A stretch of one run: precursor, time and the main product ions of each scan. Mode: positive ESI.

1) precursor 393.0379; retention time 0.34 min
110.9746; 10 / 128.9834; 4 / 138.9698; 19 / 156.9800; 100 / 174.9910; 87 / 193.0023; 57 / 194.0064; 5 / 211.0131; 7 / 275.0070; 24 / 293.0197; 8

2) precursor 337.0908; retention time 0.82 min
165.0494; 10 / 173.0192; 8 / 191.0281; 100 / 192.0312; 6 / 209.0395; 9 / 229.1014; 5 / 237.0694; 7 / 255.0804; 13

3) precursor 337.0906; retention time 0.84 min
147.0382; 5 / 165.0485; 9 / 173.0177; 7 / 191.0287; 100 / 192.0335; 5 / 209.0396; 14 / 211.0903; 5 / 229.1035; 5 / 237.0713; 5 / 255.0813; 16

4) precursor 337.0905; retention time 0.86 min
163.0272; 6 / 165.0509; 10 / 173.0161; 9 / 191.0287; 100 / 192.0318; 6 / 209.0405; 11 / 211.0902; 6 / 229.0987; 8 / 237.0709; 9 / 255.0793; 19

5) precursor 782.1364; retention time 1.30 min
144.0803; 100 / 145.0899; 12 / 157.0823; 21 / 161.1055; 49 / 563.0755; 4 / 622.0251; 17 / 623.0365; 5

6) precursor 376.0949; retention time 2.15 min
116.0731; 18 / 123.0433; 86 / 124.0484; 38 / 165.0534; 100 / 179.0357; 17 / 194.0352; 17 / 239.0225; 28 / 333.0949; 29 / 361.0858; 95 / 362.0987; 15

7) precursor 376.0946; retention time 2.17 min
123.0430; 100 / 165.0547; 75 / 166.0581; 14 / 216.0563; 18 / 235.1456; 15 / 239.0216; 16 / 257.0441; 17 / 351.0464; 16 / 359.0706; 20 / 361.0892; 97

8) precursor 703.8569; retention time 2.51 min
189.0869; 12 / 534.2551; 9 / 562.2673; 13 / 618.7975; 100 / 619.2961; 51 / 619.8031; 22 / 620.2966; 16 / 644.0090; 69 / 645.0145; 23 / 703.8541; 57

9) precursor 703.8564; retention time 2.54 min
143.1189; 4 / 189.0875; 17 / 445.2404; 5 / 566.2905; 6 / 618.7962; 100 / 619.2975; 66 / 619.7999; 25 / 620.2973; 12 / 644.0122; 11 / 703.8503; 51

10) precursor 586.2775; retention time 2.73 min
143.1182; 11 / 171.0820; 6 / 171.1143; 7 / 416.1863; 20 / 416.6816; 15 / 417.1892; 7 / 492.7030; 6 / 501.2197; 100 / 501.7169; 49 / 502.2156; 10

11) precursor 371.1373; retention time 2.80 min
110.0694; 8 / 111.0427; 10 / 126.0528; 5 / 137.0589; 100 / 138.0612; 9 / 179.0700; 32 / 180.0743; 8 / 331.9544; 5

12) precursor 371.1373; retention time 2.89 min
111.0411; 5 / 137.0591; 100 / 138.0635; 11 / 179.0690; 46 / 180.0714; 8

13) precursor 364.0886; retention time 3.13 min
72.0792; 12 / 84.0808; 8 / 110.0700; 11 / 120.0818; 5 / 123.0419; 5 / 140.0154; 100 / 141.0212; 7 / 165.0548; 16 / 171.1507; 7 / 198.0676; 6

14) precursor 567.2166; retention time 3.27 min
377.1656; 9 / 401.1616; 6 / 411.1668; 7 / 419.1739; 14 / 437.1861; 9 / 461.1877; 8 / 467.1959; 7 / 479.1989; 6 / 539.2165; 9 / 565.2837; 100

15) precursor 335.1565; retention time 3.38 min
143.1166; 29 / 161.0643; 21 / 166.0573; 36 / 191.0702; 23 / 204.0849; 25 / 238.0929; 21 / 260.1076; 52 / 291.1331; 22 / 313.1392; 36 / 335.1561; 100

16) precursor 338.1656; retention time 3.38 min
120.0811; 100 / 338.1630; 68

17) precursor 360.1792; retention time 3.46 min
110.0721; 6 / 120.0802; 13 / 132.1036; 5 / 199.1776; 4 / 207.0577; 7 / 313.1500; 5 / 357.1642; 5 / 357.6679; 6 / 358.1726; 8 / 360.1760; 100

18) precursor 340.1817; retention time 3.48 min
133.0845; 16 / 249.0098; 13 / 337.6774; 14 / 340.1795; 100

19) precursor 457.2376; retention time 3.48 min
86.0954; 7 / 143.1185; 5 / 155.0753; 4 / 215.0598; 5 / 422.0168; 5 / 452.0647; 5 / 454.2276; 17 / 454.7265; 24 / 455.2337; 12 / 457.2338; 100

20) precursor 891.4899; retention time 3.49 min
271.1164; 84 / 622.0356; 84 / 652.2420; 100 / 667.3146; 96

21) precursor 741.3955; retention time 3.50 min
195.0931; 1 / 346.0295; 1 / 566.2402; 1 / 737.3271; 1 / 741.3872; 100

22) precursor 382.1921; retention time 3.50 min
84.0405; 2 / 89.0582; 3 / 123.0410; 2 / 191.0663; 2 / 235.0768; 2 / 304.1380; 2 / 305.1554; 2 / 379.1812; 3 / 379.6840; 11 / 382.1878; 100

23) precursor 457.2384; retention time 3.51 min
155.0672; 9 / 221.0804; 7 / 332.0987; 6 / 337.1072; 7 / 341.1223; 6 / 358.1448; 6 / 401.0939; 7 / 454.2297; 9 / 454.7286; 11 / 457.2326; 100

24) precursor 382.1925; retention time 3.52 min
86.0964; 2 / 89.0608; 5 / 202.0880; 3 / 206.9240; 3 / 313.2060; 3 / 379.1846; 3 / 379.6815; 8 / 380.2175; 3 / 382.1889; 100

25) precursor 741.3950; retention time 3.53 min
622.0353; 1 / 741.3884; 100

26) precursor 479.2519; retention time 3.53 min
86.0940; 4 / 133.0837; 3 / 199.1787; 3 / 227.1753; 3 / 284.1311; 3 / 454.2388; 3 / 476.2353; 29 / 476.7362; 20 / 477.2435; 7 / 479.2467; 100

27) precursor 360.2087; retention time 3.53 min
111.0421; 100 / 133.0882; 73 / 173.0803; 63 / 201.1067; 68 / 218.0941; 64 / 240.1110; 76 / 250.9399; 60 / 251.0871; 89 / 320.8881; 72

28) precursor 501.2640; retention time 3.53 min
243.1238; 4 / 392.7140; 4 / 427.0483; 3 / 457.1760; 3 / 463.1702; 3 / 484.2153; 4 / 498.2412; 10 / 498.2715; 9 / 498.7479; 12 / 501.2580; 100

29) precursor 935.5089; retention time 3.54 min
243.0231; 4 / 598.2951; 3 / 760.6996; 4 / 790.9172; 3 / 804.8930; 5 / 846.3715; 4 / 935.5035; 100

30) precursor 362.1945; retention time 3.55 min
84.9596; 8 / 229.0415; 8 / 259.1056; 8 / 278.9388; 10 / 280.0802; 7 / 288.9110; 6 / 337.0095; 7 / 338.9091; 8 / 359.6867; 9 / 362.1919; 100

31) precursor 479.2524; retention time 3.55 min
89.0587; 3 / 199.1804; 3 / 215.1403; 3 / 261.1388; 2 / 300.1666; 3 / 311.1135; 3 / 476.2385; 24 / 476.7399; 11 / 477.2386; 6 / 479.2471; 100

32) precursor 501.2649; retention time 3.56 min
155.0703; 5 / 177.1065; 5 / 229.1515; 12 / 268.0597; 6 / 287.1496; 5 / 480.2670; 5 / 498.1686; 5 / 498.2452; 8 / 498.7528; 19 / 501.2595; 100

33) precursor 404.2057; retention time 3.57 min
99.0459; 1 / 261.1326; 1 / 278.1002; 1 / 368.1492; 1 / 375.2123; 1 / 379.1779; 1 / 401.1899; 2 / 401.6908; 5 / 402.1980; 3 / 404.2008; 100

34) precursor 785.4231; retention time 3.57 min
116.0697; 1 / 622.0709; 1 / 681.5020; 1 / 785.4146; 100

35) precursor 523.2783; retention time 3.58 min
123.0433; 28 / 165.0542; 96 / 166.0587; 15 / 199.0587; 7 / 321.0961; 29 / 339.1058; 7 / 503.1557; 6 / 520.2622; 12 / 520.7639; 4 / 523.2718; 100

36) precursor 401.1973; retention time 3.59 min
69.0330; 12 / 89.0585; 12 / 115.9581; 12 / 133.0856; 12 / 155.0700; 15 / 260.1118; 13 / 282.1177; 17 / 303.1324; 16 / 304.1325; 20 / 401.1929; 100

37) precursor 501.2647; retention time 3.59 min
123.0422; 1 / 133.0839; 3 / 137.0603; 1 / 165.0533; 4 / 201.1310; 1 / 321.0987; 2 / 498.2508; 15 / 498.7537; 13 / 499.2559; 4 / 501.2585; 100

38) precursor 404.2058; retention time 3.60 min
70.9098; 4 / 362.0821; 4 / 402.1956; 4 / 404.2018; 100

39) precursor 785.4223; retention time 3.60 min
245.0922; 2 / 301.1102; 2 / 475.1176; 2 / 530.7061; 2 / 730.2946; 2 / 783.3796; 2 / 785.4145; 100

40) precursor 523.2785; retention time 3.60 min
123.0425; 3 / 165.0550; 51 / 321.0952; 11 / 322.1078; 4 / 339.1088; 5 / 375.2010; 4 / 520.2642; 11 / 520.7717; 6 / 521.2649; 4 / 523.2739; 100

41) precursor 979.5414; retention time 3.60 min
644.0160; 6 / 648.5432; 4 / 979.5290; 100

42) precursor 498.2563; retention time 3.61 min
165.0524; 100 / 173.0779; 70 / 177.1105; 74 / 221.1115; 95 / 261.1367; 77 / 295.1033; 86 / 305.1582; 74 / 342.9589; 62 / 448.5488; 67 / 450.2063; 62

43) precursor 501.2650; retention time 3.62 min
89.0583; 3 / 123.0419; 3 / 133.0853; 6 / 165.0543; 4 / 199.0958; 2 / 243.1219; 2 / 498.2504; 22 / 498.7547; 13 / 499.2552; 5 / 501.2597; 100

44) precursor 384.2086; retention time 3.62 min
123.0751; 4 / 136.0758; 4 / 281.1082; 4 / 341.1151; 3 / 381.6932; 8 / 382.2005; 7 / 384.2048; 100

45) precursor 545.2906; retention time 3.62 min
89.0577; 1 / 393.2086; 1 / 451.4118; 1 / 468.3502; 1 / 540.0053; 1 / 542.2801; 10 / 542.7772; 7 / 543.1486; 6 / 543.2152; 1 / 545.2858; 100

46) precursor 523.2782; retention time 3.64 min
89.0597; 1 / 133.0843; 2 / 165.0544; 1 / 177.1129; 1 / 287.1416; 1 / 520.2639; 14 / 520.7679; 9 / 521.2664; 3 / 521.7534; 1 / 523.2721; 100

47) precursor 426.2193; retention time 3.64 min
250.9379; 2 / 281.1551; 2 / 330.6907; 1 / 337.0025; 1 / 364.1017; 1 / 423.2042; 3 / 423.7100; 4 / 424.2192; 3 / 426.2145; 100

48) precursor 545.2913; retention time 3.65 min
89.0582; 2 / 111.0460; 2 / 287.1529; 2 / 524.2557; 2 / 542.2753; 13 / 542.7764; 11 / 543.1451; 3 / 543.2785; 4 / 543.7847; 4 / 545.2860; 100

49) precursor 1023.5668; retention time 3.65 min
468.2142; 6 / 1023.5587; 100

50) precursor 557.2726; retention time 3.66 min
89.0610; 15 / 133.0868; 8 / 261.1288; 8 / 349.1818; 10 / 523.2728; 100 / 523.7748; 71 / 524.2761; 22 / 531.2497; 32 / 531.7511; 23 / 532.2511; 6

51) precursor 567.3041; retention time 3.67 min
133.0842; 1 / 179.0698; 1 / 393.4748; 1 / 534.2192; 1 / 546.7820; 1 / 564.2911; 12 / 564.7889; 7 / 565.2914; 4 / 565.7861; 1 / 567.2981; 100

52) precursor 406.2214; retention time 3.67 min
133.0844; 3 / 144.0759; 4 / 161.0693; 2 / 239.1199; 2 / 279.1371; 2 / 373.9532; 2 / 403.2045; 5 / 403.7072; 6 / 404.1690; 4 / 406.2162; 100

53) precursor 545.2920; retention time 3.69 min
89.0595; 2 / 133.0846; 2 / 177.1133; 1 / 261.1316; 1 / 305.1595; 1 / 542.2764; 12 / 542.7805; 7 / 543.2801; 3 / 543.7833; 1 / 545.2856; 100

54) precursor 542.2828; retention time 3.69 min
89.0596; 4 / 133.0845; 9 / 155.0709; 4 / 177.1111; 3 / 331.1697; 2 / 349.1862; 3 / 393.2054; 4 / 437.2366; 4 / 520.2631; 3 / 542.2774; 100

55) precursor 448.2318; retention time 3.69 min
323.1322; 3 / 341.1433; 2 / 359.1545; 3 / 387.1498; 1 / 405.1640; 2 / 423.1696; 2 / 441.1790; 2 / 445.2158; 2 / 445.7209; 7 / 448.2280; 100

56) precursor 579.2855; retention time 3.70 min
89.0596; 11 / 133.0850; 7 / 261.1317; 8 / 393.2058; 6 / 545.2854; 100 / 545.7903; 49 / 546.2833; 11 / 553.2684; 36 / 553.7674; 13 / 556.2732; 8

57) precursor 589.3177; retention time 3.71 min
89.0583; 3 / 133.0846; 1 / 329.1550; 1 / 393.2094; 1 / 502.2003; 1 / 586.3016; 20 / 586.8048; 6 / 587.3032; 7 / 587.8002; 3 / 589.3124; 100

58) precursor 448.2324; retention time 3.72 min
95.0495; 6 / 341.1392; 6 / 359.1517; 12 / 360.1620; 5 / 405.1581; 10 / 423.1678; 4 / 424.1984; 4 / 441.1742; 4 / 445.2221; 5 / 448.2266; 100

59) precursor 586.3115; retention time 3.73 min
86.0979; 6 / 87.0425; 7 / 89.0594; 11 / 133.0841; 10 / 261.1380; 6 / 305.1623; 6 / 473.0399; 5 / 502.2042; 7 / 575.2820; 9 / 586.3033; 100

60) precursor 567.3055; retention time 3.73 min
89.0593; 2 / 133.0850; 3 / 177.1127; 1 / 349.1854; 1 / 564.2904; 13 / 564.7905; 7 / 565.2919; 4 / 565.7941; 2 / 567.2983; 100

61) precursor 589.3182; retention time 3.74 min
89.0596; 4 / 133.0844; 3 / 177.1099; 1 / 287.1470; 2 / 586.2096; 1 / 586.3014; 18 / 586.8055; 8 / 587.3005; 6 / 587.8087; 2 / 589.3104; 100

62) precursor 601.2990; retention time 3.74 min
89.0589; 8 / 133.0845; 8 / 349.1841; 10 / 567.2997; 100 / 567.8011; 77 / 568.3043; 26 / 575.2814; 42 / 575.7849; 25 / 576.2869; 14 / 578.2903; 9

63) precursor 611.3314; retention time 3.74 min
217.1190; 1 / 343.1637; 1 / 567.8080; 1 / 590.3033; 2 / 608.3146; 15 / 608.8168; 12 / 609.1773; 2 / 609.3173; 6 / 609.8119; 2 / 611.3246; 100

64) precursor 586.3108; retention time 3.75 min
89.0595; 37 / 133.0845; 100 / 134.0888; 14 / 177.1154; 12 / 195.1216; 12 / 239.1456; 14 / 243.1216; 20 / 283.1794; 14 / 331.1805; 16 / 578.2894; 11

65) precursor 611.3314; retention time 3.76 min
89.0590; 1 / 133.0833; 1 / 177.1149; 1 / 261.1354; 1 / 349.1825; 1 / 608.3181; 15 / 608.8209; 11 / 609.3205; 4 / 609.8228; 1 / 611.3246; 100

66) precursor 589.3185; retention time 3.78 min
89.0588; 2 / 133.0849; 2 / 177.1114; 1 / 586.3040; 13 / 586.8047; 7 / 587.3062; 4 / 587.8068; 1 / 589.3119; 100

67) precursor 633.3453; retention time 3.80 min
89.0590; 2 / 131.0691; 1 / 133.0842; 2 / 349.1834; 1 / 419.2223; 1 / 630.3307; 16 / 630.8306; 9 / 631.3291; 4 / 631.8273; 2 / 633.3370; 100

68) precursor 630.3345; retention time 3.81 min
89.0591; 13 / 133.0846; 16 / 177.1118; 6 / 349.1801; 9 / 391.1968; 4 / 437.2341; 8 / 481.2575; 5 / 612.3106; 6 / 622.3542; 5 / 630.3284; 100

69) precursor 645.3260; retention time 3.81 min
133.0857; 12 / 437.2385; 7 / 611.3228; 100 / 611.8256; 49 / 612.3290; 31 / 619.3080; 52 / 619.8083; 24 / 620.3124; 21 / 622.3096; 9 / 622.8193; 6

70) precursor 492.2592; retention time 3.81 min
229.1541; 4 / 255.1140; 5 / 301.1558; 4 / 355.6762; 3 / 446.9090; 3 / 460.9764; 3 / 489.2480; 5 / 492.2523; 100

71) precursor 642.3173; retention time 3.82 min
133.0871; 15 / 393.2022; 5 / 611.3265; 100 / 611.4072; 6 / 611.8281; 49 / 612.3281; 13 / 619.3084; 65 / 619.8057; 44 / 620.3083; 19 / 622.3132; 8

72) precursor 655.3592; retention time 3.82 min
87.0445; 1 / 133.0822; 2 / 177.1111; 2 / 589.3010; 1 / 622.3054; 1 / 652.3421; 16 / 652.8486; 8 / 653.3430; 7 / 653.8501; 2 / 655.3516; 100

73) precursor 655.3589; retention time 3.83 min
89.0590; 1 / 133.0841; 2 / 177.1105; 2 / 217.1040; 1 / 634.8118; 1 / 652.3428; 15 / 652.8412; 9 / 653.3456; 5 / 653.8477; 2 / 655.3520; 100

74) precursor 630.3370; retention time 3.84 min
87.0448; 5 / 89.0598; 16 / 133.0849; 27 / 177.1105; 19 / 239.1505; 7 / 305.1506; 5 / 419.2295; 4 / 437.2475; 5 / 622.3469; 6 / 630.3293; 100

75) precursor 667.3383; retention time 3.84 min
133.0854; 7 / 633.3383; 100 / 633.8387; 69 / 634.3348; 17 / 634.8358; 11 / 641.3184; 53 / 641.8218; 65 / 642.3185; 18 / 642.8309; 6 / 645.3290; 5

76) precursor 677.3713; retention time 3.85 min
89.0593; 2 / 133.0848; 2 / 213.1244; 3 / 611.3267; 2 / 611.8267; 3 / 674.3554; 16 / 674.8593; 16 / 675.3545; 6 / 675.8594; 2 / 677.3647; 100

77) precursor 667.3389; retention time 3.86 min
133.0846; 23 / 261.1287; 12 / 305.1541; 13 / 349.1832; 14 / 633.3398; 100 / 633.8388; 63 / 634.3435; 29 / 641.3201; 58 / 641.8214; 43 / 642.3212; 17

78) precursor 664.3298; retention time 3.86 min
89.0584; 19 / 133.0847; 39 / 305.1581; 15 / 437.2333; 13 / 633.3370; 100 / 633.8403; 71 / 634.3412; 34 / 641.3233; 68 / 641.8240; 48 / 642.3210; 18

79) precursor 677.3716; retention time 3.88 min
89.0597; 1 / 133.0869; 4 / 177.1122; 2 / 327.2038; 1 / 481.2609; 1 / 674.3538; 15 / 674.8568; 10 / 675.3599; 5 / 675.8495; 3 / 677.3638; 100

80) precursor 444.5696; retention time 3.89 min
86.1005; 32 / 133.0893; 45 / 303.1665; 33 / 344.4149; 28 / 349.1776; 43 / 362.0233; 30 / 382.0014; 28 / 442.8954; 100

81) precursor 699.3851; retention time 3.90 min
89.0592; 2 / 133.0833; 2 / 477.2267; 1 / 633.3237; 1 / 644.0083; 2 / 696.3727; 17 / 696.8702; 11 / 697.3685; 4 / 697.8723; 2 / 699.3782; 100

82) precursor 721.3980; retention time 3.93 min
133.0850; 4 / 305.1555; 2 / 393.2170; 2 / 394.1886; 2 / 655.8485; 2 / 718.3840; 15 / 718.8936; 9 / 719.3901; 5 / 719.8888; 5 / 721.3885; 100

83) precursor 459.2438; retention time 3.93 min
89.0591; 12 / 120.0769; 10 / 133.0840; 15 / 311.1461; 10 / 349.1871; 10 / 401.0451; 10 / 437.2353; 21 / 447.9039; 10 / 457.2338; 100

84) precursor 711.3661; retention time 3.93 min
89.0591; 46 / 133.0852; 46 / 177.1131; 23 / 305.1571; 28 / 437.2318; 24 / 677.3646; 100 / 677.8661; 91 / 678.3693; 48 / 685.3469; 66 / 685.8467; 50

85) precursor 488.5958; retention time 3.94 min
89.0615; 12 / 199.1824; 8 / 217.1376; 7 / 427.0891; 8 / 455.8812; 8 / 486.5844; 60 / 486.9154; 26 / 488.5901; 100

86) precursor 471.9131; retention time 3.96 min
133.0851; 15 / 217.1046; 23 / 299.1367; 32 / 345.1434; 22 / 349.1830; 25 / 366.7906; 17 / 393.2062; 37 / 437.2351; 38 / 470.2354; 16 / 471.9139; 100

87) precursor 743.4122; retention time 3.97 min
89.0586; 5 / 133.0848; 2 / 305.1580; 2 / 481.2641; 3 / 677.8649; 1 / 732.4177; 2 / 740.3931; 12 / 740.8973; 13 / 741.3958; 6 / 743.4026; 100

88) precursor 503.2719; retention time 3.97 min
89.0585; 4 / 228.9324; 5 / 304.1371; 5 / 415.1974; 5 / 451.2704; 6 / 459.2405; 5 / 481.2592; 8 / 501.2642; 32 / 501.5919; 31 / 503.2654; 100

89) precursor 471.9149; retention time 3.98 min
133.0826; 21 / 144.0752; 19 / 162.9178; 15 / 177.0810; 14 / 287.1473; 16 / 305.1549; 21 / 349.1456; 19 / 393.2056; 22 / 437.2315; 19 / 471.9083; 100

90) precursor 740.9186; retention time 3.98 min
89.0605; 35 / 133.0844; 100 / 177.1122; 53 / 287.1484; 22 / 303.1459; 22 / 376.2031; 23 / 389.1142; 23 / 674.8162; 23 / 732.4000; 38 / 739.3339; 21

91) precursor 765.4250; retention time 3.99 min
133.0842; 4 / 393.2090; 4 / 644.0020; 3 / 718.3527; 3 / 754.4376; 3 / 762.4048; 13 / 762.9116; 16 / 763.3011; 3 / 763.4133; 6 / 765.4162; 100

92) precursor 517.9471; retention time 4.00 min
133.0853; 11 / 261.1269; 10 / 301.1566; 7 / 393.2157; 9 / 474.5793; 6 / 498.1795; 6 / 504.0815; 5 / 515.9355; 56 / 516.2675; 26 / 517.9411; 100

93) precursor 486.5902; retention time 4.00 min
89.0596; 18 / 133.0842; 18 / 177.1113; 11 / 217.1052; 13 / 349.1941; 14 / 393.2048; 23 / 394.2081; 11 / 437.2310; 27 / 477.2313; 15 / 486.5855; 100

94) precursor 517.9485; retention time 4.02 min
89.0588; 15 / 133.0838; 17 / 261.1343; 7 / 305.1562; 7 / 349.1836; 11 / 437.2324; 19 / 481.2606; 20 / 515.9346; 34 / 516.2675; 18 / 517.9414; 100

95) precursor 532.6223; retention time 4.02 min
89.0567; 7 / 197.0770; 7 / 305.1566; 12 / 488.5921; 9 / 489.2545; 8 / 501.2390; 14 / 514.5987; 13 / 530.6107; 26 / 530.9427; 37 / 532.6151; 100

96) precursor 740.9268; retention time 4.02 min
89.0595; 34 / 133.0849; 100 / 134.0915; 12 / 177.1114; 42 / 327.2098; 10 / 459.2808; 12 / 525.2975; 14 / 732.4052; 23 / 732.9210; 21 / 733.4127; 13

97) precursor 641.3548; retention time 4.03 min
89.0580; 41 / 133.0840; 43 / 283.1773; 15 / 305.1569; 28 / 349.1801; 18 / 393.2101; 37 / 437.2280; 15 / 639.3401; 56 / 639.6762; 24 / 641.3487; 100

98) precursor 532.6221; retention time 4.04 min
89.0616; 8 / 111.0454; 7 / 283.1745; 7 / 349.1833; 9 / 437.2326; 7 / 481.2752; 9 / 530.2601; 8 / 530.6117; 19 / 530.9450; 20 / 532.6165; 100

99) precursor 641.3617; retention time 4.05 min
89.0587; 100 / 133.0856; 94 / 195.1228; 54 / 199.1618; 28 / 239.1510; 37 / 305.1573; 91 / 349.1867; 41 / 425.3140; 31 / 481.2612; 36 / 532.5606; 29

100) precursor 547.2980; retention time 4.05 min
153.0587; 8 / 191.0694; 12 / 349.1890; 6 / 430.8915; 6 / 437.2360; 7 / 503.5946; 7 / 503.9310; 7 / 545.2860; 31 / 545.6200; 29 / 547.2902; 100

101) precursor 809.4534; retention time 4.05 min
226.9545; 5 / 644.0165; 8 / 734.2496; 6 / 749.3025; 5 / 805.3911; 6 / 806.4283; 11 / 806.9280; 17 / 807.4467; 11 / 807.9301; 7 / 809.4437; 100

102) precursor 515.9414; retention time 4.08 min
89.0575; 54 / 133.0863; 80 / 161.0588; 76 / 349.1848; 70 / 393.2043; 66 / 411.2152; 78 / 437.2374; 61 / 469.2284; 90 / 481.2598; 90 / 515.9365; 100

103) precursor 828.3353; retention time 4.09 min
180.1013; 49 / 181.1020; 8 / 301.1543; 100 / 302.1594; 18 / 303.1660; 36 / 304.1728; 7 / 403.0971; 21 / 526.1625; 6 / 528.1815; 30 / 529.1849; 11

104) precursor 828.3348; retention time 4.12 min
180.1013; 79 / 181.1054; 9 / 301.1539; 40 / 302.1584; 15 / 303.1699; 100 / 304.1725; 21 / 403.0950; 13 / 526.1628; 30 / 527.1717; 9 / 528.1774; 8

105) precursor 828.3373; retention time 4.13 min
180.1014; 52 / 301.1548; 100 / 302.1584; 19 / 303.1688; 39 / 304.1729; 7 / 403.0968; 11 / 526.1708; 5 / 528.1791; 16 / 529.1861; 5 / 828.3330; 4

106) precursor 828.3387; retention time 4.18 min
180.1012; 70 / 181.1041; 5 / 301.1548; 13 / 303.1695; 100 / 304.1726; 17 / 391.0954; 5 / 403.0932; 17 / 404.0961; 4 / 526.1581; 10 / 528.1738; 17

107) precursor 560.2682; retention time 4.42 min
319.2425; 2 / 337.2532; 4 / 504.2149; 1 / 506.2280; 2 / 524.2498; 5 / 525.2396; 2 / 554.2500; 2 / 557.2510; 5 / 558.2454; 7 / 560.2615; 100

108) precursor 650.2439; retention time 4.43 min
345.1350; 4 / 554.1645; 5 / 554.2438; 100 / 555.2480; 60 / 556.2513; 15 / 557.2421; 4 / 572.2527; 7 / 573.2623; 4 / 612.2008; 7

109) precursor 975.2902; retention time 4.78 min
623.2151; 19 / 624.2109; 11 / 629.2421; 4 / 641.2252; 100 / 642.2330; 38 / 643.2228; 5

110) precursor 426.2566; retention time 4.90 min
185.1404; 16 / 203.1861; 13 / 245.1518; 27 / 271.1734; 25 / 335.2347; 61 / 353.2481; 100 / 354.2456; 37 / 371.2535; 38 / 389.2690; 20 / 408.2463; 16

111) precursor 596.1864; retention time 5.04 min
102.0683; 77 / 133.0842; 40 / 417.1581; 38 / 483.2019; 52 / 511.1616; 44 / 529.1859; 100 / 547.1892; 43 / 555.1569; 62 / 573.1653; 87 / 591.1751; 43

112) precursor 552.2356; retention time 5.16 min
395.2261; 68 / 413.2347; 100 / 414.2367; 26 / 431.2451; 37 / 493.1910; 67 / 511.2039; 88 / 512.2020; 26 / 529.2151; 57 / 530.2187; 21 / 547.2239; 19

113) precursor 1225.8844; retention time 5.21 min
355.2632; 10 / 373.2738; 36 / 374.2766; 9 / 391.2841; 5 / 799.5722; 11 / 800.5746; 5 / 817.5820; 100 / 818.5861; 54 / 819.5884; 15

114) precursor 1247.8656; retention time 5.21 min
431.2766; 23 / 432.2799; 6 / 632.4115; 4 / 817.5831; 5 / 818.5847; 5 / 839.5648; 100 / 840.5674; 51 / 841.5714; 14 / 855.5314; 4

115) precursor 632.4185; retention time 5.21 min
355.2632; 100 / 356.2661; 28 / 373.2738; 47 / 374.2773; 12 / 419.2632; 6 / 428.2687; 9 / 437.2751; 7 / 447.2432; 6 / 465.2535; 11 / 632.4114; 6

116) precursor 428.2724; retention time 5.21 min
245.1528; 4 / 355.2631; 100 / 356.2664; 28 / 373.2746; 5

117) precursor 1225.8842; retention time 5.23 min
355.2626; 8 / 373.2745; 33 / 374.2759; 7 / 391.2843; 7 / 799.5734; 11 / 800.5776; 6 / 817.5826; 100 / 818.5858; 52 / 819.5891; 16

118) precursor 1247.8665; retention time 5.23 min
431.2772; 28 / 432.2838; 9 / 818.5872; 5 / 839.5649; 100 / 840.5689; 58 / 841.5729; 16

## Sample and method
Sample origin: Homo sapiens
Mass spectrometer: maXis
Preparation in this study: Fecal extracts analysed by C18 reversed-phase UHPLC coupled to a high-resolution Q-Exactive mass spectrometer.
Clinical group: Crohn's disease
Material: feces
Project: IBD Severity Part 2 Human Samples
Repository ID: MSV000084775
